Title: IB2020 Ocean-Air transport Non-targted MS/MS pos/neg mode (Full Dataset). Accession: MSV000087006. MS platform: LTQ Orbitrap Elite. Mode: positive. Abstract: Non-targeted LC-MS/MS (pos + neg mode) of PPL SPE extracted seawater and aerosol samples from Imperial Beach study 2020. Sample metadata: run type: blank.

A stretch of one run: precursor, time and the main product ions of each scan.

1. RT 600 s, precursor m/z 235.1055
1) 235.106  999
2) 151.039  489
3) 111.053  181
4) 217.122  10
5) 217.085  8
6) 217.158  8
7) 175.076  7
8) 179.106  6
9) 177.090  5

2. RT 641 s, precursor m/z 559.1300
1) 559.129  999
2) 443.204  155
3) 84.995  52
4) 215.821  40
5) 78.084  38
6) 152.026  37
7) 405.420  35
8) 402.016  35
9) 224.100  35
10) 58.976  34
11) 451.178  34
12) 404.424  33
13) 222.213  33
14) 116.861  31

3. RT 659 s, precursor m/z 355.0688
1) 91.057  999
2) 355.068  739
3) 285.008  723
4) 303.019  400
5) 268.977  317
6) 286.988  221
7) 114.073  140
8) 73.046  88
9) 304.998  49
10) 339.037  31
11) 93.036  30
12) 109.067  29
13) 266.997  20
14) 133.104  19

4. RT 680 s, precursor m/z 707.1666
1) 707.165  999
2) 283.262  40
3) 137.872  32
4) 423.199  32
5) 154.021  31
6) 389.007  27
7) 156.900  27
8) 189.096  27
9) 134.113  27
10) 80.115  25
11) 211.093  25
12) 209.173  25

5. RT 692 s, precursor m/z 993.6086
1) 993.607  999
2) 481.276  201
3) 535.320  145
4) 313.235  110
5) 681.381  106
6) 735.418  50
7) 201.112  41
8) 401.217  39
9) 536.324  38
10) 881.455  36
11) 78.094  32
12) 273.171  27
13) 129.055  24
14) 828.994  23

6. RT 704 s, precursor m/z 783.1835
1) 783.182  999
2) 357.046  5
3) 438.880  5
4) 706.631  5
5) 769.160  5
6) 84.074  5
7) 465.559  5

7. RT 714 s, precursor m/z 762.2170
1) 301.059  999
2) 299.060  738
3) 167.055  712
4) 361.024  696
5) 300.061  671
6) 302.059  396
7) 239.095  352
8) 241.091  328
9) 91.057  327
10) 362.026  308
11) 363.023  303
12) 360.028  290
13) 357.066  273
14) 346.972  243

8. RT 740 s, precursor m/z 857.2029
1) 857.201  999
2) 170.076  44
3) 587.169  43
4) 211.046  42
5) 372.884  42
6) 106.084  41
7) 186.893  41
8) 634.903  41
9) 721.925  40
10) 123.997  40
11) 257.942  40
12) 387.355  39
13) 492.774  39
14) 113.149  39

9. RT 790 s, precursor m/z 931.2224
1) 931.221  999
2) 879.251  33
3) 151.804  30
4) 625.318  30
5) 697.579  29
6) 274.968  28
7) 149.950  27
8) 76.034  26
9) 254.131  25

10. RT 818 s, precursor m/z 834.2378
1) 299.061  999
2) 239.094  826
3) 355.069  700
4) 167.055  626
5) 357.067  559
6) 359.027  419
7) 356.069  383
8) 301.058  363
9) 91.057  304
10) 300.061  302
11) 361.026  279
12) 225.042  251
13) 240.095  250
14) 285.009  244

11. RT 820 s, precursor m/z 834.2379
1) 299.061  999
2) 239.094  866
3) 355.069  775
4) 167.055  575
5) 357.067  516
6) 301.058  416
7) 356.070  398
8) 359.027  380
9) 300.061  345
10) 91.057  284
11) 225.042  281
12) 361.025  273
13) 240.095  245
14) 285.009  223

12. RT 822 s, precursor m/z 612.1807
1) 357.067  999
2) 355.069  595
3) 239.094  539
4) 91.057  451
5) 299.061  380
6) 356.069  364
7) 301.058  335
8) 167.055  290
9) 241.092  259
10) 375.077  197
11) 420.992  193
12) 285.009  191
13) 240.095  183
14) 300.061  160
